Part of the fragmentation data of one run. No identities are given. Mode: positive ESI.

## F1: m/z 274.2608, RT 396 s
mz  Abundance
70.0360  6
88.0457  5
91.0252  6
231.0857  5
256.2509  24
257.2512  9
274.2603  100

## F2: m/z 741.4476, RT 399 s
mz  Abundance
123.0887  3
124.9126  5
142.9280  6
163.9848  5
184.0521  14
263.2272  5
306.2687  6
337.2645  11
461.2000  51
462.1975  9
463.2150  5
561.4899  11
562.4847  3
575.4947  4
598.4949  4
599.4995  53
600.5068  25
601.5164  10
602.5186  9
603.5303  16
604.5471  5
605.5436  9
738.4833  3
738.6398  4
739.3552  4
739.4302  4
739.5286  5
741.4466  100

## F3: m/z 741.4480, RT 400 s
mz  Abundance
95.0568  4
124.9136  9
137.1079  4
142.9242  4
163.9870  5
184.0538  7
263.2213  7
306.2686  3
337.2633  4
362.2595  3
437.1857  3
461.1991  52
462.2043  14
561.4859  8
576.5066  4
597.4907  5
599.5007  45
600.5039  15
601.5115  9
603.5327  11
604.5396  5
605.5466  5
639.4893  3
670.5715  3
738.4985  3
739.4298  3
739.5140  4
741.4466  100

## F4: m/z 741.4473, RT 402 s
mz  Abundance
81.0386  4
120.9391  5
123.0898  3
124.9128  9
142.9252  10
163.9880  7
175.1272  4
184.0565  8
263.2216  5
265.1284  3
337.2616  5
338.2687  4
439.2102  3
461.1991  47
462.2036  11
463.2032  3
561.4849  9
599.5037  45
600.5063  18
601.5114  5
602.5195  3
603.5347  10
604.5345  5
605.5518  3
738.5112  3
739.4252  3
739.4958  5
741.4478  100

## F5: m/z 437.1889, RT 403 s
mz  Abundance
95.0554  8
98.9548  14
107.0585  8
109.0728  5
119.0595  7
122.0723  9
151.0497  4
154.9878  12
176.0429  7
181.0629  8
237.0935  7
263.2301  5
277.1648  5
303.1092  10
337.2646  10
435.2120  7
435.2596  5
435.3308  5
437.1873  100

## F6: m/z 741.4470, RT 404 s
mz  Abundance
124.9128  7
142.9247  9
163.9855  8
171.0812  3
184.0512  8
197.0621  3
253.0909  3
263.2210  5
265.2417  3
337.2657  5
461.2001  43
462.2085  7
463.2070  5
561.4859  7
577.5176  3
597.4910  3
598.4830  4
599.5026  37
600.5048  12
601.5159  4
603.5325  10
622.0291  4
738.5064  3
738.6066  3
739.4282  3
739.4969  4
739.6513  3
741.4467  100

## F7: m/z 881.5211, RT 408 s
mz  Abundance
109.0745  3
123.0326  2
184.0534  33
197.0617  2
203.0339  3
264.9893  3
283.0056  100
284.0092  9
285.0081  3
286.9776  9
305.9694  4
575.5046  3
577.5153  6
599.5028  15
600.5018  9
601.5104  2
621.4843  20
622.4904  9
639.5043  3
741.4507  7
763.4247  5
877.7220  4
878.4945  3
878.7299  6
879.4969  3
879.6056  4
879.7003  3
881.5167  26

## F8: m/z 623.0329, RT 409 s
mz  Abundance
269.9247  7
289.9338  5
292.9074  5
331.9435  9
351.9506  7
373.9587  6
393.9650  17
395.9572  8
413.9713  14
415.9683  23
455.9846  20
475.9882  18
477.9864  36
540.0042  95
541.0050  12
558.0143  30
621.4174  5
623.0318  100

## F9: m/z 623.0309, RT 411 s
mz  Abundance
287.9373  5
331.9456  10
351.9493  10
373.9522  5
393.9641  14
413.9725  11
415.9692  11
455.9807  12
457.9722  6
475.9937  16
477.9851  31
540.0044  81
541.0001  9
558.0146  29
623.0307  100

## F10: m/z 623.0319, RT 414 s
mz  Abundance
290.9144  7
329.9476  4
331.9435  10
353.9452  4
393.9640  24
413.9698  13
415.9646  11
455.9798  16
457.9820  8
475.9891  25
477.9848  38
540.0034  92
541.0061  10
558.0172  26
602.0190  4
623.0330  100

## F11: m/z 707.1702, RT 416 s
mz  Abundance
124.0922  1
131.0590  1
184.0513  1
207.0797  1
237.0965  1
240.2207  1
277.2083  1
281.0376  1
285.9957  1
301.0453  1
337.2660  1
355.0631  1
356.0622  3
357.0584  1
358.0604  1
361.0193  1
373.0937  1
437.1863  1
447.1043  1
547.4730  1
551.3242  1
613.4995  1
644.0078  2
704.4514  1
704.6437  1
705.3886  1
705.4839  1
707.1709  100

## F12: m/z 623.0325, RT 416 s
mz  Abundance
289.9319  6
329.9468  6
331.9427  8
333.9394  5
351.9511  6
393.9655  23
395.9570  5
413.9709  11
415.9662  13
455.9830  14
457.9807  7
475.9903  22
477.9842  37
478.9784  6
540.0041  92
541.0088  13
558.0168  29
621.4161  4
623.0320  100

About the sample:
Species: Cortinarius alboglobosus
Acquired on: impact HD
Study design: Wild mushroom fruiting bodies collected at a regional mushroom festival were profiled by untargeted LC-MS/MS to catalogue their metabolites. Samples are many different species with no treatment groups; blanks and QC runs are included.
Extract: methanol
Material: mushroom fruiting body tissue
Setting: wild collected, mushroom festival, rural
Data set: Mount Pisgah Mushrooms 2019 Samples
Keywords: Mushrooms, Mount Pisgah
